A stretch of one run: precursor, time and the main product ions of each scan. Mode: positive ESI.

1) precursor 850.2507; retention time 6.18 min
223.0644 <3> / 266.9996 <4> / 281.0510 <8> / 297.0849 <4> / 341.0166 <11> / 355.0706 <37> / 371.1010 <26> / 429.0907 <11> / 445.1201 <16> / 503.1015 <5> / 519.1420 <5> / 815.2186 <13> / 847.5338 <1> / 850.2483 <100>

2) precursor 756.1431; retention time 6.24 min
184.0732 <100> / 185.0750 <8>

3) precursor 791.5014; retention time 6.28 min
184.0736 <91> / 185.0769 <15> / 551.3294 <3> / 649.5179 <6> / 650.5213 <100> / 789.0399 <3>

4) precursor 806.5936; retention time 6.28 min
146.9813 <8> / 184.0733 <49> / 601.5165 <17> / 623.4993 <76> / 747.4901 <100> / 785.5813 <4> / 803.9860 <5>

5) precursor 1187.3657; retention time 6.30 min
184.0720 <7> / 623.4982 <3> / 746.5654 <4> / 747.4821 <7> / 747.5633 <3> / 758.5734 <6> / 782.5626 <5> / 784.5777 <79> / 785.5823 <15> / 786.5895 <3> / 806.5623 <100> / 807.5650 <17> / 808.5785 <11> / 1187.3555 <48>

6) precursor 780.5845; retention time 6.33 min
146.9828 <4> / 184.0733 <100> / 575.5021 <4> / 597.4835 <25> / 721.4727 <36> / 758.5639 <75> / 759.5665 <71> / 760.5739 <4>

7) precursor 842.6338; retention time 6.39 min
184.0730 <11> / 784.5823 <100> / 842.6339 <24>

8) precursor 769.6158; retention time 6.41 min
184.0733 <4> / 579.5339 <21> / 580.5356 <100> / 752.5497 <10>

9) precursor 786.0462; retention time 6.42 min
125.0000 <4> / 184.0733 <100> / 185.0762 <16> / 783.0803 <2>

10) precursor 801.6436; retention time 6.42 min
184.0731 <23> / 185.0777 <1> / 219.1739 <6> / 463.3287 <4> / 742.5710 <2> / 743.5779 <22> / 772.5865 <3> / 783.6183 <2> / 783.6448 <1> / 784.5781 <5> / 785.5800 <1> / 794.5579 <2> / 796.5829 <2> / 801.6407 <100>

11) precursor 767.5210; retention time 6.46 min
125.0001 <5> / 184.0726 <100> / 185.0757 <33> / 480.3427 <2> / 481.3467 <3> / 526.3254 <4> / 527.3308 <9> / 625.5161 <3> / 626.5207 <40> / 765.1255 <7>

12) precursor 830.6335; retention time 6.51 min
184.0735 <19> / 647.4951 <4> / 742.5716 <3> / 743.5753 <23> / 771.4827 <6> / 772.5847 <100>

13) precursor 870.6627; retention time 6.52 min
184.0731 <13> / 185.0785 <3> / 768.5900 <13> / 769.5886 <100> / 770.6002 <2> / 783.5587 <5> / 810.5352 <2> / 811.5964 <7> / 812.6091 <62> / 870.6580 <28>

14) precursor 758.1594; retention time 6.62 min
124.9998 <3> / 184.0731 <100> / 185.0759 <9> / 740.6132 <2>

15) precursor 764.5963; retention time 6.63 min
184.0733 <10> / 185.0763 <5> / 186.0781 <5> / 187.0810 <1> / 579.5339 <15> / 764.5933 <100>

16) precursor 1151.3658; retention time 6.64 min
184.0724 <8> / 599.4972 <4> / 723.4648 <3> / 723.5063 <5> / 760.5847 <98> / 761.5637 <7> / 761.5909 <12> / 768.6222 <2> / 782.5608 <100> / 783.5654 <11> / 783.6084 <2> / 795.6009 <2> / 1151.3612 <47>

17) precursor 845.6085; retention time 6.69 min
184.0730 <13> / 758.5734 <2> / 786.5942 <9> / 787.6011 <100> / 834.5981 <3>

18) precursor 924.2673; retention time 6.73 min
223.0647 <2> / 266.9992 <3> / 281.0518 <6> / 297.0827 <2> / 341.0189 <7> / 355.0694 <24> / 371.1011 <23> / 429.0880 <20> / 445.1168 <17> / 503.1087 <3> / 519.1368 <3> / 577.1205 <1> / 889.2287 <13> / 924.2646 <100>

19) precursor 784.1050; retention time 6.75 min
124.9997 <2> / 184.0732 <100> / 185.0769 <6> / 765.6340 <2>

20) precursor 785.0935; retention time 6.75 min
125.0003 <3> / 184.0735 <100> / 185.0780 <12> / 761.6199 <5> / 785.0841 <3>

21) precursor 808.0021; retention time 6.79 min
184.0732 <47> / 185.0760 <5> / 625.5190 <5> / 749.5063 <6> / 786.5983 <74> / 787.6007 <100> / 788.6019 <46>

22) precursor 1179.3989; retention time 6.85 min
184.0730 <7> / 429.3720 <3> / 720.5961 <4> / 742.5675 <3> / 760.5887 <3> / 774.5981 <3> / 786.5997 <100> / 787.5984 <13> / 794.5826 <3> / 796.5972 <5> / 808.5849 <8> / 809.5768 <3> / 812.6125 <5> / 831.6328 <3>

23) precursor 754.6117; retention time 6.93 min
262.2535 <18> / 363.2902 <17> / 364.2914 <22> / 365.2971 <14> / 390.2767 <9> / 391.2793 <11> / 392.2819 <6> / 574.5563 <34> / 592.5575 <6> / 611.5403 <7> / 612.5481 <10> / 613.5433 <100> / 736.6064 <70> / 737.5666 <11>

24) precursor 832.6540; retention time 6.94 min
184.0729 <34> / 506.3543 <5> / 507.3572 <4> / 528.3410 <4> / 529.3505 <4> / 603.5273 <6> / 604.5377 <33> / 649.5131 <40> / 690.4540 <4> / 744.5814 <5> / 745.5746 <60> / 773.5073 <42> / 774.5996 <100> / 812.6214 <6>

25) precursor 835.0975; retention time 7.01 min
184.0725 <25> / 355.0681 <30> / 356.0700 <22> / 371.1004 <30> / 372.1018 <26> / 430.0853 <15> / 445.1192 <14> / 446.1221 <15> / 629.5450 <16> / 651.5303 <93> / 652.5366 <66> / 775.5233 <100> / 776.5242 <88> / 835.0858 <40>

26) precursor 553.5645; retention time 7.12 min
252.2686 <9> / 253.2718 <9> / 264.2684 <67> / 265.2719 <69> / 270.2792 <2> / 271.2830 <2> / 282.2787 <13> / 283.2831 <14> / 505.5168 <8> / 517.5174 <26> / 535.5259 <100>

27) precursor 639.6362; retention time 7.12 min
88.1136 <41> / 264.2678 <4> / 282.2831 <1> / 510.1794 <1> / 516.5192 <1> / 534.5219 <15> / 552.5301 <5> / 621.5931 <1> / 622.3030 <2> / 622.3245 <2> / 639.6391 <100>

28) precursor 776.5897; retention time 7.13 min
184.0732 <5> / 294.3139 <3> / 307.2987 <3> / 385.2727 <100> / 392.2916 <52> / 508.2787 <7> / 635.5358 <33> / 758.5467 <4>

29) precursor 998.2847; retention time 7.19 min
223.0639 <2> / 266.9998 <2> / 281.0510 <8> / 297.0825 <2> / 341.0185 <8> / 355.0703 <24> / 371.1017 <28> / 415.0351 <2> / 429.0891 <20> / 445.1204 <18> / 503.1071 <11> / 519.1388 <4> / 963.2501 <18> / 998.2852 <100>

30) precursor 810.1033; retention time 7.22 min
184.0734 <100> / 605.5560 <13> / 625.5629 <11> / 626.5779 <9> / 627.5335 <24> / 650.5795 <12> / 748.5628 <15> / 749.5775 <9> / 750.5690 <23> / 751.5249 <42> / 774.5747 <10> / 785.6486 <39> / 786.6551 <31> / 807.6324 <62>

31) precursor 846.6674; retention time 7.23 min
184.0734 <21> / 788.6140 <100>

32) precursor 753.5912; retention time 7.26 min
203.1801 <5> / 269.2260 <3> / 294.3157 <4> / 307.2986 <4> / 308.3037 <4> / 361.2733 <89> / 362.2772 <100> / 392.2926 <67> / 393.2957 <62> / 484.2796 <8> / 485.2839 <10> / 611.5416 <4> / 612.5411 <69> / 735.5515 <9>

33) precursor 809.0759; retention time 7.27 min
184.0720 <31> / 580.5448 <8> / 624.5688 <24> / 625.5750 <71> / 721.5511 <9> / 724.5598 <14> / 748.5631 <21> / 749.5616 <100> / 750.5414 <7> / 750.5653 <9> / 783.6350 <28> / 784.5883 <23> / 784.6326 <13> / 809.0842 <8>

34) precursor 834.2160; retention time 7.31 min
184.0740 <5> / 223.0635 <4> / 266.9984 <3> / 281.0512 <7> / 341.0179 <6> / 355.0698 <27> / 371.1013 <34> / 429.0886 <12> / 445.1195 <15> / 650.5834 <7> / 651.5848 <15> / 774.5772 <7> / 775.5780 <27> / 834.2167 <100>

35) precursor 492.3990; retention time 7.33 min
100.1151 <2> / 102.1289 <100> / 251.0427 <5> / 363.1706 <14> / 419.2341 <8> / 475.2941 <15> / 492.4030 <71>

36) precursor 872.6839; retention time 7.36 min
184.0727 <11> / 814.6295 <100>

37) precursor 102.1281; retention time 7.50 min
57.0738 <1> / 58.0687 <3> / 60.0483 <47> / 60.0849 <39> / 61.0695 <1> / 74.0987 <2> / 84.0841 <1> / 102.1295 <100>

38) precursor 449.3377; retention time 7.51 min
59.0636 <65> / 162.9465 <3> / 350.3420 <1> / 410.3065 <3> / 419.3111 <24> / 419.8178 <3> / 449.3372 <100>

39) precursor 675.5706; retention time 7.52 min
59.0642 <44> / 59.0730 <7> / 184.0819 <4> / 472.2327 <6> / 615.1746 <43> / 615.4722 <29> / 616.1481 <36> / 616.1727 <57> / 616.2000 <21> / 617.1672 <100>

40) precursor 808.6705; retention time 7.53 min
184.0732 <7> / 262.2529 <10> / 264.2684 <11> / 603.5259 <3> / 610.5847 <9> / 625.5089 <8> / 625.5622 <5> / 628.5967 <40> / 639.5626 <3> / 646.6094 <5> / 667.5607 <3> / 749.5048 <19> / 749.5677 <3> / 790.6505 <100>

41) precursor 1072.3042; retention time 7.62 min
266.9980 <2> / 281.0506 <6> / 297.0814 <2> / 341.0165 <6> / 355.0695 <21> / 371.1009 <22> / 429.0883 <15> / 445.1190 <17> / 503.1062 <8> / 519.1365 <4> / 577.1241 <2> / 1021.2310 <1> / 1037.2642 <18> / 1072.3013 <100>

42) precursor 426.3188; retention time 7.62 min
118.9199 <2> / 162.9460 <14> / 184.0686 <2> / 222.0209 <4> / 264.2692 <14> / 294.1963 <1> / 307.2013 <1> / 387.7776 <2> / 396.7824 <2> / 404.3178 <6> / 409.3124 <3> / 417.3128 <15> / 417.8137 <2> / 426.3188 <100>

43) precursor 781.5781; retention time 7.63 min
308.3031 <1> / 389.3061 <13> / 390.3095 <18> / 392.2922 <7> / 393.2946 <5> / 513.3315 <1> / 598.4877 <1> / 601.5404 <1> / 640.5757 <8> / 663.4553 <1> / 722.4986 <1> / 763.5956 <1> / 781.5885 <100>

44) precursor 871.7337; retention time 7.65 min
184.0728 <14> / 813.6799 <100> / 871.7341 <18>

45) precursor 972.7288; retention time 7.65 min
264.2673 <8> / 612.6064 <11> / 630.6144 <65> / 648.6246 <12> / 792.6686 <4> / 912.6517 <4> / 954.7147 <78> / 972.7276 <100>

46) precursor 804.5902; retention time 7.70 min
184.0726 <4> / 385.2726 <8> / 413.2644 <17> / 414.2681 <17> / 420.3211 <4> / 621.4851 <1> / 642.6260 <1> / 663.5705 <3> / 745.4735 <2> / 746.5944 <1> / 761.5369 <2> / 786.6657 <1> / 804.5846 <100>

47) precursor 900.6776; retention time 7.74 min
184.0731 <13> / 813.6804 <48> / 841.5907 <2> / 842.6616 <6> / 900.6788 <100>

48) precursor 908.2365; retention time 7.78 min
223.0633 <2> / 266.9985 <2> / 281.0504 <6> / 297.0807 <2> / 341.0173 <7> / 355.0684 <20> / 371.1006 <25> / 429.0876 <11> / 445.1185 <18> / 503.1043 <2> / 519.1367 <3> / 521.1177 <1> / 850.6696 <5> / 908.2347 <100>

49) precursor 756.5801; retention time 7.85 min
184.0734 <3> / 317.3197 <1> / 322.3434 <1> / 335.3319 <2> / 337.2733 <18> / 365.3017 <1> / 365.3195 <1> / 369.3477 <1> / 420.3264 <13> / 460.2791 <1> / 615.5720 <8> / 738.5632 <1> / 739.5685 <1> / 756.5850 <100>

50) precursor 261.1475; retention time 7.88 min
98.9764 <100> / 99.9824 <27> / 102.0916 <3> / 139.9985 <38> / 141.0020 <21> / 158.9992 <12> / 159.0305 <25> / 159.9990 <15> / 160.0350 <23> / 177.0735 <8> / 244.1279 <5>

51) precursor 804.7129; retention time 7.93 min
184.0727 <100> / 185.0759 <33> / 186.0773 <25> / 413.2643 <49> / 414.2690 <47> / 745.4752 <4> / 761.5452 <6> / 786.6814 <6>

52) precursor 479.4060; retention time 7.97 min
88.1137 <100> / 89.1164 <22>

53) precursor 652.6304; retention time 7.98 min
59.0634 <9> / 337.2721 <12> / 339.2888 <2> / 355.2837 <8> / 355.3224 <11> / 379.2850 <6> / 435.3508 <5> / 519.4471 <4> / 575.5185 <2> / 576.5664 <5> / 603.5355 <4> / 617.5458 <12> / 634.6118 <8> / 652.6266 <100>

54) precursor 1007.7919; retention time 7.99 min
413.2659 <54> / 414.2616 <2> / 579.5316 <2> / 616.5593 <10> / 617.5074 <92> / 617.5643 <15> / 837.6768 <3> / 922.6523 <2> / 947.6454 <7> / 1007.7939 <100>

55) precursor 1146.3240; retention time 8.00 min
221.0842 <1> / 266.9994 <2> / 281.0515 <5> / 341.0184 <5> / 355.0700 <18> / 371.1012 <20> / 429.0886 <17> / 445.1200 <15> / 503.1066 <7> / 519.1383 <4> / 577.1244 <2> / 1095.2545 <2> / 1111.2865 <21> / 1146.3207 <100>

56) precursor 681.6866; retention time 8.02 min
59.0621 <12> / 60.0828 <6> / 88.1139 <13> / 339.2939 <3> / 495.2671 <8> / 496.2708 <13> / 551.3236 <8> / 552.3248 <15> / 576.5833 <5> / 594.6005 <4> / 607.4011 <3> / 608.3840 <25> / 664.4589 <100> / 681.6830 <57>

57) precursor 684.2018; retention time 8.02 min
147.0660 <2> / 207.0318 <3> / 221.0834 <5> / 266.9969 <2> / 281.0496 <3> / 295.1029 <1> / 324.9881 <1> / 341.0164 <18> / 355.0695 <12> / 400.9830 <2> / 429.0878 <28> / 474.9992 <1> / 489.0551 <1> / 684.2009 <100>

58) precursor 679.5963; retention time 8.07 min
59.0633 <34> / 102.1299 <2> / 262.2517 <4> / 380.2918 <3> / 382.3021 <2> / 580.5730 <2> / 581.5491 <3> / 602.5388 <3> / 602.5898 <10> / 603.5939 <5> / 620.5883 <5> / 621.6033 <3> / 662.5610 <3> / 679.5897 <100>

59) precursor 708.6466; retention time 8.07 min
88.0818 <6> / 88.1122 <100> / 89.1169 <9> / 602.5834 <5> / 603.5836 <33> / 603.6044 <18> / 621.5876 <4> / 621.6097 <6> / 663.4570 <16> / 667.2258 <9> / 690.5316 <7> / 691.4462 <5> / 691.5909 <4> / 708.6375 <49>

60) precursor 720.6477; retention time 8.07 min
100.1129 <18> / 262.2514 <6> / 313.1463 <4> / 320.1925 <3> / 321.2106 <4> / 369.3512 <7> / 579.5316 <23> / 602.5919 <5> / 603.5880 <29> / 605.5483 <9> / 621.5920 <12> / 660.4966 <5> / 685.6823 <13> / 720.6444 <100>

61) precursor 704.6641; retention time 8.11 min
59.0635 <7> / 184.0711 <16> / 185.0717 <2> / 185.0798 <2> / 369.3444 <2> / 589.5375 <4> / 686.5770 <3> / 704.6601 <100>

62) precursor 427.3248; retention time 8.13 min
86.0968 <1> / 88.1105 <2> / 136.9334 <1> / 162.9461 <17> / 184.0742 <2> / 185.1158 <5> / 197.1339 <2> / 222.0224 <5> / 264.2685 <13> / 286.6978 <1> / 406.3357 <3> / 412.3308 <1> / 418.3185 <26> / 427.3270 <100>

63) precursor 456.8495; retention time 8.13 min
162.9477 <11> / 184.0739 <5> / 222.0242 <2> / 264.2681 <11> / 397.2979 <3> / 418.3224 <23> / 418.8233 <6> / 427.3237 <100> / 427.8236 <28> / 428.3247 <4> / 456.8551 <22>

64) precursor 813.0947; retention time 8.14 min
184.0718 <100> / 185.0737 <11> / 628.5411 <91>

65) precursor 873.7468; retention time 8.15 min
184.0734 <14> / 815.6988 <100> / 873.7526 <21>

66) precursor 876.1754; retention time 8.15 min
184.0725 <25> / 779.6006 <5> / 779.6177 <5> / 815.7148 <5> / 816.5892 <24> / 816.6417 <8> / 816.6905 <9> / 817.6077 <33> / 817.7120 <39> / 818.6963 <7> / 837.6805 <34> / 838.6900 <18> / 846.1663 <48> / 876.1757 <100>

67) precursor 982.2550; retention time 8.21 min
223.0630 <1> / 266.9990 <2> / 281.0508 <5> / 297.0820 <2> / 341.0177 <5> / 355.0690 <18> / 371.1008 <22> / 415.0352 <1> / 429.0883 <10> / 445.1188 <15> / 503.1060 <2> / 519.1377 <3> / 595.1352 <1> / 982.2525 <100>

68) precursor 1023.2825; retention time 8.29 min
59.0622 <2> / 603.5338 <2> / 633.1828 <4> / 633.5096 <5> / 834.6600 <2> / 835.7032 <2> / 837.6832 <2> / 851.6963 <1> / 963.5605 <2> / 963.5791 <1> / 963.6689 <3> / 992.1257 <2> / 993.1307 <2> / 1023.2781 <100>

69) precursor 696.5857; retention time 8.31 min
293.2068 <4> / 363.3078 <3> / 369.3503 <66> / 381.3145 <7> / 399.3314 <3> / 511.2472 <7> / 567.3005 <4> / 581.5386 <53> / 623.3726 <3> / 655.3159 <30> / 661.5535 <6> / 679.4173 <10> / 679.4446 <4> / 696.5880 <100>

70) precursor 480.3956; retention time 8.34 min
88.1138 <84> / 89.1170 <31> / 90.1205 <4> / 420.3030 <2> / 480.3980 <100>

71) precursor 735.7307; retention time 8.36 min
88.1134 <17> / 102.1290 <3> / 264.2702 <1> / 369.3466 <1> / 370.3568 <1> / 612.5891 <1> / 618.1877 <1> / 630.6158 <9> / 636.6283 <2> / 648.6066 <2> / 648.6362 <4> / 700.7217 <1> / 718.7119 <1> / 735.7315 <100>

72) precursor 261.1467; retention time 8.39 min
88.1136 <11> / 98.9756 <100> / 99.9799 <26> / 140.0042 <26> / 141.0036 <35> / 141.0409 <9> / 158.9957 <18> / 159.0266 <13> / 159.0372 <20> / 160.0379 <21> / 178.0683 <23> / 201.0229 <8> / 201.0549 <8> / 219.1274 <13>

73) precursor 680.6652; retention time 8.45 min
59.0630 <12> / 369.3525 <3> / 381.2993 <2> / 383.3166 <6> / 407.3145 <4> / 435.3451 <2> / 547.4725 <2> / 551.3257 <2> / 575.5057 <6> / 604.6049 <3> / 607.3862 <3> / 663.4514 <17> / 663.5527 <2> / 680.6632 <100>

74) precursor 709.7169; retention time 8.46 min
88.1135 <29> / 236.2367 <1> / 264.2666 <1> / 586.5950 <1> / 604.6006 <15> / 622.6119 <7> / 709.7156 <100>

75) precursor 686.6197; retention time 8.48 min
357.2996 <5> / 385.3307 <100> / 430.2933 <2> / 576.5112 <2> / 635.3750 <3> / 651.4025 <2> / 651.5889 <92> / 668.6449 <2> / 669.5989 <58>

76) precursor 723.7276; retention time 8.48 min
102.1287 <13> / 147.1171 <4> / 161.1334 <3> / 243.2115 <3> / 301.2164 <4> / 302.2201 <3> / 319.2266 <10> / 320.2322 <6> / 369.3522 <67> / 370.3551 <100> / 604.6026 <4> / 688.5723 <19> / 688.6041 <4> / 723.7337 <39>

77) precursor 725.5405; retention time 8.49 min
88.1141 <3> / 320.2267 <2> / 335.1212 <6> / 357.1943 <4> / 357.2138 <6> / 369.3619 <4> / 370.3654 <6> / 371.3589 <8> / 413.2657 <6> / 542.5062 <3> / 606.6099 <2> / 690.5935 <5> / 723.2404 <2> / 725.5514 <100>

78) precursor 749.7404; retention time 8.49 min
102.1281 <29> / 321.2111 <4> / 369.3528 <6> / 608.5512 <2> / 630.6146 <6> / 632.6218 <10> / 648.6143 <3> / 648.6417 <2> / 650.6282 <5> / 654.1449 <4> / 662.4523 <21> / 689.5247 <2> / 689.5492 <6> / 749.7477 <100>

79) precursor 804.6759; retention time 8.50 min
184.0733 <12> / 301.1404 <1> / 369.3521 <5> / 413.2672 <37> / 414.2701 <38> / 505.3836 <1> / 531.4037 <2> / 703.5610 <4> / 744.4745 <1> / 745.4840 <1> / 769.7585 <1> / 787.6236 <1> / 802.1035 <1> / 804.6848 <100>

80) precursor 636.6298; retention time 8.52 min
264.2701 <4> / 266.2842 <4> / 278.2834 <36> / 296.2924 <7> / 600.6083 <10> / 601.5251 <4> / 618.6167 <100> / 619.6255 <3> / 636.6221 <53>

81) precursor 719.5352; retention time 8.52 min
88.1130 <15> / 369.3493 <2> / 370.3607 <1> / 632.6346 <7> / 656.6239 <1> / 702.5205 <2> / 702.5897 <1> / 703.5498 <1> / 719.5317 <100>

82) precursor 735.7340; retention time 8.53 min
88.1132 <30> / 262.2525 <3> / 612.6033 <1> / 618.6099 <1> / 630.6163 <18> / 648.6254 <7> / 735.7306 <100>

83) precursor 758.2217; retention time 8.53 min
147.0648 <2> / 184.0721 <2> / 207.0309 <1> / 221.0830 <3> / 281.0502 <16> / 295.1019 <1> / 326.9646 <1> / 341.0172 <7> / 355.0680 <5> / 415.0340 <5> / 429.0864 <9> / 503.1047 <13> / 741.2014 <1> / 758.2178 <100>

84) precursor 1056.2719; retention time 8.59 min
223.0637 <1> / 266.9983 <1> / 281.0503 <3> / 297.0831 <1> / 341.0171 <4> / 355.0696 <12> / 371.1010 <18> / 415.0348 <1> / 429.0877 <8> / 445.1190 <12> / 503.1075 <2> / 519.1369 <3> / 1056.2726 <100>

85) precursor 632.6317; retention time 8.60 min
262.2553 <1> / 263.2561 <1> / 264.2693 <2> / 266.2818 <10> / 268.2997 <2> / 284.2957 <3> / 366.3696 <2> / 614.6215 <17> / 615.5865 <2> / 632.6298 <100>

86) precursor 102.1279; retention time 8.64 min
53.0055 <1> / 57.0748 <1> / 58.0686 <8> / 60.0481 <45> / 60.0846 <40> / 72.0831 <2> / 74.0988 <4> / 84.0860 <1> / 102.1294 <100>

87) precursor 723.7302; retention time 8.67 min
88.1136 <38> / 264.2687 <3> / 282.2808 <1> / 301.2171 <1> / 319.2288 <1> / 369.3511 <19> / 370.3547 <23> / 600.6097 <2> / 618.6193 <21> / 636.6296 <9> / 670.5610 <1> / 688.5718 <3> / 706.5873 <1> / 723.7328 <100>

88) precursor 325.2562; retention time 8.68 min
84.0809 <7> / 88.1137 <100> / 102.1238 <6> / 127.0891 <7> / 180.1718 <5> / 191.1693 <6> / 196.1216 <6> / 196.1418 <11> / 208.1688 <17> / 223.1132 <13> / 238.1529 <23> / 242.1853 <23> / 289.2244 <5> / 308.1656 <10>

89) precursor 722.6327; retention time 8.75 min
102.1283 <10> / 184.0721 <3> / 301.2154 <3> / 319.2272 <3> / 337.2374 <3> / 369.3508 <100> / 370.3537 <5> / 371.3550 <3> / 579.3641 <5> / 607.5634 <7> / 635.5360 <6> / 687.5706 <10> / 705.5015 <47> / 705.5797 <5>

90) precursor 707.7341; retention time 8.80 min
59.0634 <2> / 88.1131 <25> / 337.2764 <2> / 602.6184 <2> / 608.6284 <2> / 620.6327 <12> / 630.5343 <2> / 639.6389 <3> / 667.2254 <3> / 672.5970 <3> / 690.5963 <2> / 690.6382 <2> / 690.7195 <3> / 707.7369 <100>

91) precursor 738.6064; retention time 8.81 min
88.1130 <95> / 89.1166 <11> / 264.2671 <5> / 580.5325 <8> / 621.6337 <9> / 632.6369 <8> / 633.6360 <55> / 638.6412 <5> / 639.6434 <19> / 650.6376 <6> / 651.6450 <24> / 694.5975 <5> / 703.5745 <19> / 738.6127 <100>

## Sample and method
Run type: pooled QC
Method: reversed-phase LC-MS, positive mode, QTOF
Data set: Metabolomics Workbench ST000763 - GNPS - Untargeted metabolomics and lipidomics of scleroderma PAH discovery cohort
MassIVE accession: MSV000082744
